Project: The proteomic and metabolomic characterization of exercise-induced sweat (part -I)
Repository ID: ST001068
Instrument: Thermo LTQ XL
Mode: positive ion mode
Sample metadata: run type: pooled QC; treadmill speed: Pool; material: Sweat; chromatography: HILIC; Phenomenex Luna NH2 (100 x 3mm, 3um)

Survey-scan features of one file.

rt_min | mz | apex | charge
2.80 | 186.868 | 1.4e5 | -
2.80 | 64.016 | 2.4e6 | -
2.81 | 118.086 | 7.0e5 | -
2.83 | 120.080 | 2.1e5 | -
2.84 | 175.110 | 6.5e5 | -
2.84 | 130.049 | 1.8e5 | -
2.85 | 166.086 | 3.2e6 | 1
2.85 | 129.104 | 4.3e5 | -
2.85 | 176.113 | 9.3e6 | -
2.85 | 132.102 | 7.2e6 | -
2.86 | 186.881 | 1.6e5 | -
2.88 | 138.116 | 6.5e5 | -
2.89 | 139.050 | 2.0e5 | -
2.95 | 186.873 | 1.6e5 | -
2.99 | 409.149 | 1.6e5 | -
3.00 | 139.119 | 1.2e7 | -
3.00 | 86.096 | 7.2e5 | -
3.00 | 133.105 | 4.9e5 | -
3.00 | 105.042 | 4.6e5 | -
3.01 | 427.160 | 2.3e5 | -
3.02 | 186.878 | 1.5e5 | -
3.02 | 139.050 | 1.5e5 | -
3.03 | 92.110 | 9.5e5 | -
3.07 | 409.152 | 1.7e5 | -
3.07 | 62.060 | 6.3e5 | -
3.17 | 217.103 | 1.4e5 | -
3.19 | 186.873 | 1.5e5 | -
3.23 | 100.112 | 3.3e5 | -
3.23 | 122.081 | 1.8e5 | -
3.23 | 186.893 | 1.4e5 | -
3.23 | 186.874 | 1.4e5 | -
3.26 | 217.104 | 1.6e5 | -
3.28 | 195.123 | 1.9e5 | -
3.28 | 62.060 | 1.6e5 | -
3.33 | 186.874 | 1.4e5 | -
3.36 | 409.152 | 1.8e5 | -
3.36 | 155.069 | 3.1e5 | -
3.36 | 150.058 | 4.3e5 | -
3.37 | 158.068 | 2.4e5 | -
3.37 | 156.072 | 5.3e6 | -
3.37 | 109.063 | 1.6e5 | -
3.39 | 138.048 | 3.4e5 | -
3.44 | 84.911 | 2.1e5 | -
3.45 | 125.938 | 1.5e5 | -
3.47 | 204.123 | 1.7e5 | -
3.50 | 176.113 | 1.4e5 | -
3.51 | 186.881 | 1.5e5 | -
3.52 | 74.096 | 1.4e6 | -
3.53 | 195.123 | 1.4e5 | -
3.61 | 409.152 | 1.6e5 | -
3.62 | 205.097 | 2.2e6 | 1
3.62 | 188.070 | 4.5e5 | -
3.64 | 77.091 | 4.4e5 | -
3.64 | 123.096 | 1.7e5 | -
3.64 | 118.086 | 5.7e6 | -
3.64 | 72.081 | 5.3e5 | -
3.65 | 427.160 | 2.3e5 | -
3.66 | 124.100 | 5.2e6 | -
3.67 | 119.089 | 3.3e5 | -
3.69 | 70.065 | 2.2e5 | -
3.72 | 117.074 | 4.5e5 | -
3.72 | 121.081 | 3.0e5 | -
3.73 | 116.070 | 8.0e6 | -
3.73 | 122.084 | 1.0e7 | -
3.73 | 75.075 | 2.3e5 | -
3.83 | 122.924 | 1.4e6 | -
3.86 | 186.890 | 1.4e5 | -
3.87 | 79.982 | 1.9e5 | -
3.88 | 80.993 | 7.9e5 | -
3.91 | 208.884 | 2.3e5 | -
3.92 | 79.990 | 3.4e7 | -
3.92 | 81.988 | 2.6e6 | -
3.92 | 124.922 | 2.2e5 | -
3.93 | 206.886 | 9.8e5 | -
3.96 | 80.986 | 1.5e5 | -
3.96 | 79.983 | 1.8e5 | -
4.00 | 292.845 | 2.1e5 | -
4.00 | 290.847 | 6.3e5 | -
4.06 | 186.887 | 1.5e5 | -
4.09 | 208.884 | 1.8e5 | -
4.17 | 268.020 | 1.8e5 | -
4.17 | 72.081 | 1.6e5 | -
4.19 | 182.081 | 1.0e6 | -
4.21 | 233.078 | 2.9e5 | -
4.21 | 186.868 | 1.6e5 | -
4.21 | 192.108 | 1.7e6 | -
4.38 | 122.924 | 1.5e5 | -
4.40 | 124.087 | 1.5e5 | -
4.43 | 233.078 | 1.6e5 | -
4.50 | 186.876 | 1.6e5 | -
4.56 | 118.086 | 1.1e6 | -
4.57 | 235.165 | 1.9e5 | -
4.59 | 242.925 | 2.5e5 | -
4.59 | 174.938 | 1.4e5 | -
4.63 | 64.006 | 2.0e5 | -
4.63 | 106.045 | 7.8e5 | -
4.63 | 106.039 | 1.5e5 | -
4.64 | 136.982 | 2.7e5 | -
4.64 | 64.010 | 3.8e5 | -
4.65 | 64.012 | 8.2e5 | -
4.65 | 64.020 | 5.0e5 | -
4.66 | 227.955 | 4.7e5 | -
4.67 | 65.013 | 3.5e5 | -
4.67 | 430.913 | 1.4e6 | -
4.69 | 78.031 | 1.5e5 | -
4.69 | 363.930 | 1.7e5 | -
4.70 | 64.016 | 8.4e7 | 1
4.70 | 294.939 | 3.2e6 | 1
4.70 | 226.951 | 1.2e7 | -
4.70 | 158.964 | 9.1e6 | -
4.70 | 362.926 | 2.7e6 | -
4.71 | 105.042 | 1.7e7 | -
4.71 | 498.900 | 6.0e5 | -
4.71 | 228.956 | 1.9e5 | -
4.71 | 159.967 | 2.8e5 | -
4.72 | 78.031 | 1.4e5 | -
4.72 | 64.021 | 6.2e5 | -
4.72 | 90.091 | 2.3e5 | -
4.73 | 106.039 | 1.7e5 | -
4.73 | 90.976 | 6.4e6 | -
4.73 | 132.003 | 1.6e6 | -
4.73 | 62.060 | 1.8e5 | -
4.78 | 363.929 | 1.5e5 | -
4.78 | 64.010 | 3.1e5 | -
4.78 | 64.024 | 2.4e5 | -
4.79 | 115.086 | 3.2e5 | -
4.82 | 186.877 | 1.5e5 | -
4.83 | 64.020 | 5.5e5 | -
4.84 | 64.009 | 2.4e5 | -
4.87 | 242.925 | 1.7e5 | -
4.90 | 90.091 | 1.4e5 | -
4.90 | 64.020 | 3.0e5 | -
4.91 | 64.010 | 1.8e5 | -
4.96 | 81.988 | 2.2e5 | -
4.97 | 186.872 | 1.6e5 | -
4.98 | 64.011 | 1.4e5 | -
5.08 | 64.019 | 1.5e5 | -
5.10 | 186.865 | 1.4e5 | -
5.15 | 87.091 | 1.4e5 | -
5.25 | 164.029 | 1.6e5 | -
5.25 | 125.076 | 2.0e5 | -
5.36 | 120.065 | 3.0e5 | -
5.38 | 87.091 | 1.6e5 | -
5.42 | 162.112 | 4.1e5 | -
5.43 | 90.091 | 1.6e5 | -
5.45 | 409.151 | 1.7e5 | -
5.45 | 427.160 | 1.9e5 | -
5.45 | 90.055 | 4.4e6 | -
5.45 | 134.018 | 1.7e5 | -
5.46 | 94.062 | 9.4e5 | -
5.48 | 226.952 | 1.6e5 | -
5.57 | 113.107 | 1.5e5 | -
5.57 | 124.087 | 1.4e5 | -
5.60 | 186.885 | 1.6e5 | -
5.67 | 90.091 | 1.6e5 | -
5.71 | 65.019 | 1.4e5 | -
5.72 | 150.014 | 2.9e5 | -
5.75 | 132.076 | 3.3e5 | -
5.76 | 81.988 | 1.7e5 | -
5.77 | 110.057 | 2.1e5 | -
5.78 | 106.050 | 1.8e6 | -
5.78 | 133.060 | 6.8e5 | -
5.78 | 177.024 | 1.6e5 | -
5.81 | 147.076 | 4.7e5 | -
5.82 | 195.123 | 1.5e5 | -
5.85 | 247.140 | 1.9e5 | -
5.91 | 76.039 | 9.8e5 | -
5.92 | 139.119 | 1.6e5 | -
5.92 | 65.019 | 1.5e5 | -
5.94 | 81.988 | 1.9e5 | -
5.95 | 115.086 | 1.4e5 | -
5.97 | 139.119 | 1.8e5 | -
6.01 | 90.091 | 1.7e5 | -
6.01 | 186.877 | 1.4e5 | -
6.03 | 124.087 | 1.5e5 | -
6.06 | 267.109 | 2.6e5 | -
6.10 | 124.087 | 1.6e5 | -
6.16 | 86.096 | 1.4e5 | -
6.18 | 90.091 | 2.1e5 | -
6.19 | 124.086 | 1.5e5 | -
6.19 | 186.873 | 1.7e5 | -
6.21 | 124.087 | 1.6e5 | -
6.23 | 115.086 | 1.5e5 | -
6.24 | 75.100 | 2.3e5 | -
6.26 | 76.039 | 1.5e5 | -
6.26 | 72.081 | 1.7e5 | -
6.31 | 139.119 | 1.5e5 | -
6.31 | 86.096 | 1.4e5 | -
6.31 | 176.103 | 1.1e7 | 1
6.31 | 159.076 | 1.8e6 | -
6.31 | 351.199 | 2.0e5 | -
6.31 | 198.085 | 5.2e5 | -
6.32 | 186.857 | 1.6e5 | -
6.35 | 186.871 | 1.5e5 | -
6.37 | 75.100 | 1.5e5 | -
6.41 | 186.884 | 1.7e5 | -
6.41 | 72.081 | 1.5e5 | -
6.42 | 75.100 | 1.6e5 | -
6.43 | 168.077 | 2.3e5 | -
6.44 | 148.060 | 3.2e6 | -
